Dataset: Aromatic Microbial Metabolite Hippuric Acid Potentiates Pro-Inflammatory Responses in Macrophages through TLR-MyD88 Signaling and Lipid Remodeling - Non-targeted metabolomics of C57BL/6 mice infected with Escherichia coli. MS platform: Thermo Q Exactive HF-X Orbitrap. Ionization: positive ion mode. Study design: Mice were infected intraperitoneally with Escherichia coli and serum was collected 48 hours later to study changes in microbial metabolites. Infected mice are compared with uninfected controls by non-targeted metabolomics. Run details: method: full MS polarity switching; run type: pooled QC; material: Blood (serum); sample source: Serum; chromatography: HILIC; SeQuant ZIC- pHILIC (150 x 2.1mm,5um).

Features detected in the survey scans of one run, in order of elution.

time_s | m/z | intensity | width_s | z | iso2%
230 | 114.0553 | 6.2e6 | 12 | 1 | -
230 | 152.1285 | 3.6e6 | 45 | - | -
230 | 377.1462 | 5.8e5 | 17 | - | -
230 | 85.0287 | 4.4e5 | 21 | - | -
230 | 245.0960 | 4.1e5 | 11 | - | -
230 | 420.3195 | 3.5e5 | 113 | - | -
230 | 383.2182 | 3.4e5 | 112 | - | -
231 | 168.1235 | 5.8e6 | 11 | - | -
231 | 130.0867 | 9.6e5 | 6 | - | -
234 | 251.0780 | 8.1e5 | 13 | - | -
235 | 139.0506 | 6.1e6 | 11 | 1 | -
235 | 257.1137 | 7.5e5 | 18 | - | -
235 | 137.0462 | 7.2e5 | 15 | - | -
236 | 168.0693 | 3.4e5 | 89 | - | -
237 | 141.1139 | 4.9e6 | 26 | - | -
237 | 122.0815 | 2.3e6 | 99 | - | -
237 | 217.1076 | 2.2e6 | 54 | - | -
237 | 166.1078 | 1.2e6 | 17 | - | -
237 | 113.0600 | 9.2e5 | 20 | - | -
237 | 136.1053 | 8.3e5 | 153 | - | -
237 | 149.0813 | 6.3e5 | 17 | - | -
237 | 241.0589 | 2.7e5 | 13 | - | -
238 | 256.1661 | 4.4e5 | 88 | - | -
238 | 250.0715 | 4.2e5 | 17 | - | -
239 | 240.1428 | 9.1e5 | 117 | - | -
239 | 160.1336 | 8.2e5 | 40 | - | -
239 | 215.1396 | 5.7e5 | 12 | - | -
240 | 268.1045 | 5.9e6 | 17 | 1 | -
240 | 212.0907 | 4.3e5 | 43 | - | -
241 | 175.1082 | 4.1e5 | 17 | - | -
241 | 315.1590 | 3.5e5 | 44 | - | -
243 | 61.0400 | 2.0e6 | 20 | - | -
243 | 130.0866 | 9.1e5 | 12 | - | -
244 | 239.1395 | 6.5e6 | 45 | - | -
244 | 136.0622 | 1.4e6 | 17 | - | -
244 | 112.0509 | 1.3e6 | 19 | - | -
245 | 259.0793 | 3.3e5 | 15 | - | -
245 | 168.0660 | 2.7e5 | 40 | - | -
246 | 258.1089 | 7.8e5 | 17 | - | -
246 | 212.0903 | 4.7e5 | 71 | - | -
247 | 115.0698 | 6.0e6 | 6 | - | -
247 | 168.1235 | 5.7e6 | 8 | - | -
247 | 114.0636 | 6.6e5 | 4 | - | -
247 | 184.0586 | 3.3e5 | 19 | - | -
249 | 194.0851 | 6.9e6 | 34 | - | -
249 | 104.1073 | 3.0e6 | 11 | - | -
249 | 186.0766 | 1.1e6 | 15 | 1 | -
250 | 202.1807 | 6.8e6 | 6 | - | -
250 | 258.1705 | 2.6e6 | 13 | 1 | -
250 | 210.1341 | 1.1e6 | 25 | - | -
250 | 130.0866 | 8.3e5 | 10 | - | -
250 | 131.0455 | 5.9e5 | 20 | - | -
250 | 212.1028 | 5.2e5 | 38 | - | -
250 | 100.0396 | 2.7e5 | 22 | - | -
252 | 168.1235 | 5.8e6 | 4 | - | -
252 | 88.0396 | 4.1e5 | 26 | - | -
254 | 152.1285 | 3.4e6 | 8 | - | -
254 | 303.0715 | 4.0e5 | 18 | - | -
255 | 95.0607 | 1.2e6 | 21 | - | -
255 | 114.0592 | 6.0e5 | 8 | - | -
255 | 114.0736 | 4.6e5 | 7 | - | -
255 | 332.1861 | 3.4e5 | 164 | - | -
255 | 431.0979 | 3.0e5 | 20 | - | -
256 | 118.0865 | 4.1e6 | 4 | - | -
256 | 115.0635 | 3.4e6 | 18 | - | -
256 | 325.1545 | 1.4e6 | 15 | - | -
256 | 114.0630 | 8.7e5 | 21 | - | -
257 | 168.1235 | 5.4e6 | 6 | - | -
257 | 181.0534 | 1.5e6 | 22 | - | -
257 | 194.0487 | 1.0e6 | 27 | - | -
257 | 114.0568 | 9.0e5 | 12 | - | -
257 | 317.1001 | 8.6e5 | 18 | 1 | -
257 | 114.0771 | 6.5e5 | 3 | - | -
257 | 114.0599 | 5.9e5 | 13 | - | -
257 | 345.0875 | 5.4e5 | 24 | - | -
257 | 136.0486 | 3.7e5 | 16 | - | -
258 | 227.1256 | 4.0e6 | 12 | 1 | -
258 | 228.2327 | 2.9e5 | 29 | - | -
259 | 146.1179 | 6.8e5 | 25 | - | -
259 | 208.0993 | 5.7e5 | 16 | - | -
261 | 118.0502 | 2.4e6 | 20 | - | -
261 | 76.0395 | 5.6e5 | 24 | - | -
261 | 352.1985 | 3.2e5 | 18 | - | -
261 | 350.1734 | 2.6e5 | 8 | - | -
262 | 168.1235 | 5.6e6 | 7 | - | -
262 | 210.1149 | 3.5e6 | 12 | 1 | -
262 | 209.1185 | 7.8e5 | 12 | - | -
262 | 101.0408 | 7.6e5 | 13 | - | -
262 | 354.1743 | 4.1e5 | 12 | - | -
262 | 358.1147 | 2.6e5 | 11 | - | -
263 | 115.0868 | 1.1e6 | 30 | - | -
263 | 130.0866 | 8.3e5 | 16 | - | -
263 | 193.0884 | 6.4e5 | 12 | - | -
264 | 127.0564 | 4.2e5 | 18 | - | -
264 | 114.0611 | 3.7e5 | 19 | - | -
265 | 118.0866 | 4.1e6 | 8 | - | -
265 | 83.0494 | 3.2e6 | 7 | - | -
265 | 126.0665 | 1.5e6 | 22 | - | -
266 | 398.2006 | 6.0e5 | 18 | - | -
266 | 201.0933 | 5.6e5 | 16 | - | -
266 | 242.1140 | 5.6e5 | 21 | - | -
266 | 381.1740 | 5.3e5 | 15 | - | -
267 | 191.0780 | 6.4e5 | 16 | - | -
267 | 394.1997 | 4.0e5 | 13 | - | -
267 | 145.0670 | 3.7e5 | 16 | - | -
267 | 257.1501 | 3.0e5 | 111 | - | -
268 | 166.0727 | 2.0e6 | 6 | - | -
268 | 380.1776 | 2.9e5 | 16 | - | -
268 | 304.3003 | 2.6e5 | 37 | - | -
270 | 237.1145 | 5.3e6 | 16 | 1 | -
270 | 71.0494 | 3.4e6 | 16 | - | -
270 | 253.1446 | 2.1e6 | 16 | - | -
270 | 138.0553 | 1.8e6 | 31 | - | -
270 | 236.1181 | 1.3e6 | 15 | - | -
270 | 259.0964 | 1.2e6 | 15 | - | -
270 | 219.1040 | 8.7e5 | 16 | - | -
270 | 340.1778 | 6.7e5 | 18 | - | -
270 | 112.0760 | 5.1e5 | 18 | - | -
270 | 82.0654 | 3.6e5 | 17 | - | -
270 | 258.1001 | 3.1e5 | 16 | - | -
270 | 397.2042 | 3.1e5 | 15 | - | -
271 | 168.1235 | 5.6e6 | 7 | - | -
271 | 158.1180 | 2.6e6 | 13 | - | -
271 | 160.0972 | 1.6e6 | 16 | 1 | -
271 | 255.1443 | 8.4e5 | 20 | - | -
271 | 186.0937 | 6.9e5 | 20 | - | -
271 | 281.1477 | 3.9e5 | 8 | - | -
271 | 271.0929 | 3.6e5 | 20 | - | -
271 | 276.1811 | 3.5e5 | 28 | - | -
271 | 113.0408 | 2.7e5 | 16 | - | -
272 | 141.1138 | 5.2e6 | 22 | - | -
272 | 245.1196 | 6.5e5 | 16 | - | -
272 | 447.1821 | 5.3e5 | 13 | - | -
273 | 298.1673 | 6.4e6 | 16 | 1 | -
273 | 303.1226 | 3.7e6 | 15 | 1 | -
273 | 138.0845 | 3.7e6 | 15 | 1 | -
273 | 159.0632 | 1.8e6 | 16 | - | -
273 | 425.2002 | 1.2e6 | 16 | - | -
273 | 302.1262 | 8.9e5 | 16 | - | -
273 | 114.0555 | 8.4e5 | 19 | - | -
273 | 80.0497 | 6.2e5 | 21 | - | -
273 | 442.2267 | 4.1e5 | 16 | - | -
273 | 526.2937 | 4.0e5 | 20 | - | -
273 | 257.0851 | 3.4e5 | 20 | - | -
274 | 280.1444 | 4.5e6 | 16 | 1 | 41
274 | 118.0866 | 3.6e6 | 17 | - | -
274 | 384.2041 | 2.9e6 | 18 | 1 | -
274 | 158.1180 | 2.7e6 | 12 | 1 | -
274 | 263.1301 | 2.2e6 | 16 | 1 | -
274 | 297.1709 | 1.6e6 | 16 | - | -
274 | 252.1254 | 1.4e6 | 19 | - | -
274 | 383.2078 | 7.8e5 | 18 | - | -
274 | 424.2039 | 6.3e5 | 17 | - | -
274 | 262.1338 | 5.8e5 | 15 | - | -
274 | 215.1091 | 4.6e5 | 13 | - | -
275 | 130.0502 | 2.2e6 | 6 | - | -
276 | 83.0494 | 5.9e6 | 7 | - | -
276 | 115.0756 | 2.8e5 | 26 | - | -
276 | 266.1410 | 2.8e5 | 21 | - | -
277 | 152.1285 | 3.4e6 | 26 | - | -
277 | 258.0816 | 1.2e6 | 25 | - | -
277 | 137.0845 | 5.5e5 | 11 | - | -
277 | 251.1289 | 4.5e5 | 21 | - | -
277 | 528.2635 | 3.9e5 | 19 | - | -
277 | 161.0925 | 3.7e5 | 25 | - | -
277 | 402.1411 | 3.0e5 | 22 | - | -
279 | 266.1239 | 3.4e5 | 10 | - | -
279 | 142.1172 | 3.2e5 | 88 | - | -
279 | 187.1082 | 3.2e5 | 13 | - | -
279 | 57.8146 | 3.1e5 | 13 | - | -
280 | 195.1232 | 6.3e6 | 18 | - | -
280 | 166.0728 | 5.4e6 | 16 | 1 | -
280 | 114.0916 | 5.1e6 | 20 | - | -
280 | 239.1065 | 1.7e6 | 28 | - | -
280 | 312.1828 | 5.8e5 | 27 | - | -
280 | 55.1484 | 3.4e5 | 15 | - | -
281 | 121.0723 | 6.0e6 | 3 | - | -
282 | 130.0502 | 5.5e6 | 10 | 1 | -
282 | 197.1137 | 3.0e6 | 7 | 1 | -
282 | 130.0866 | 9.5e5 | 16 | - | -
282 | 173.0673 | 6.3e5 | 15 | - | -
282 | 111.0669 | 3.5e5 | 88 | - | -
282 | 295.1563 | 2.9e5 | 30 | - | -
282 | 205.0996 | 2.6e5 | 8 | - | -
283 | 85.1324 | 1.5e6 | 4 | - | -
283 | 190.0827 | 9.3e5 | 13 | - | -
283 | 84.0447 | 4.1e5 | 12 | - | -
284 | 61.0356 | 4.9e5 | 7 | - | -
284 | 85.0287 | 3.3e5 | 34 | - | -
284 | 342.2028 | 3.0e5 | 20 | - | -
285 | 113.0349 | 6.7e5 | 19 | - | -
286 | 121.0684 | 3.3e5 | 8 | - | -
289 | 62.0369 | 2.2e6 | 8 | - | -
290 | 76.0759 | 3.7e6 | 6 | - | -
291 | 229.1552 | 5.1e6 | 37 | 1 | -
291 | 104.1073 | 4.4e6 | 13 | 1 | -
293 | 137.0461 | 2.9e6 | 6 | - | -
294 | 122.0760 | 3.1e6 | 4 | - | -
294 | 121.0614 | 4.2e5 | 4 | - | -
295 | 62.0433 | 5.0e6 | 6 | - | -
